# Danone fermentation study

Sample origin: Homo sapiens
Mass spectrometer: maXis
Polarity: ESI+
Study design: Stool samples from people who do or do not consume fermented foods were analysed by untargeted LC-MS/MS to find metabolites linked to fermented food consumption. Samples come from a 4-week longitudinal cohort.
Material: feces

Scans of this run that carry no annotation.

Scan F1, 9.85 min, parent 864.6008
'87.044','11' / '860.244','8' / '860.580','20' / '860.918','32' / '861.249','7' / '861.514','8' / '861.571','15' / '861.711','9' / '862.116','20' / '864.598','100'

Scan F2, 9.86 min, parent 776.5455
'81.031','44' / '87.044','68' / '99.080','72' / '117.092','100' / '175.131','60' / '438.290','47' / '447.296','63' / '467.308','44' / '554.369','61' / '612.417','42'

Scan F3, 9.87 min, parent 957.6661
'87.045','31' / '621.418','38' / '679.465','34' / '737.507','27' / '795.545','36' / '853.583','29' / '936.644','31' / '937.145','39' / '937.641','28' / '957.660','100'

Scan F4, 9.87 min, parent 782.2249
'87.044','44' / '117.091','57' / '175.133','52' / '409.273','44' / '438.285','55' / '447.289','47' / '496.331','48' / '505.341','54' / '737.509','41' / '782.225','100'

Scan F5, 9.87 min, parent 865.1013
'860.591','6' / '860.909','11' / '861.238','5' / '861.278','9' / '861.936','7' / '862.120','14' / '862.616','13' / '863.119','11' / '863.569','15' / '865.101','100'

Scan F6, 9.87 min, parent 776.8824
'99.080','74' / '117.090','100' / '175.134','69' / '233.178','54' / '380.251','58' / '389.249','59' / '438.290','59' / '447.297','60' / '496.330','62' / '525.352','61'

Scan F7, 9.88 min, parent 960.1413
'87.044','7' / '117.090','6' / '505.335','6' / '679.470','6' / '936.636','8' / '937.145','8' / '957.164','34' / '957.663','37' / '958.183','45' / '960.143','100'

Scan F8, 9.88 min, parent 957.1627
'87.043','48' / '505.333','35' / '563.384','37' / '621.422','44' / '679.466','37' / '795.553','41' / '853.599','28' / '936.634','50' / '937.138','57' / '957.162','100'

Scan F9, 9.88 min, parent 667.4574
'115.073','15' / '175.131','13' / '186.125','11' / '286.867','10' / '311.294','11' / '365.136','14' / '664.478','11' / '665.126','14' / '665.554','12' / '667.453','100'

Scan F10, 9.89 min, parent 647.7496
'81.033','13' / '99.079','13' / '117.091','18' / '267.177','15' / '273.187','12' / '337.103','100' / '338.107','17' / '409.264','15' / '438.288','12' / '647.755','41'

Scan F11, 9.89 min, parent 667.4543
'115.074','5' / '117.096','6' / '186.125','6' / '282.276','5' / '305.200','5' / '641.464','5' / '665.440','5' / '665.572','5' / '665.813','6' / '667.455','100'

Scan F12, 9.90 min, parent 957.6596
'87.043','72' / '389.250','24' / '563.372','27' / '679.453','36' / '737.509','23' / '795.540','28' / '936.642','33' / '937.137','51' / '955.700','33' / '957.665','100'
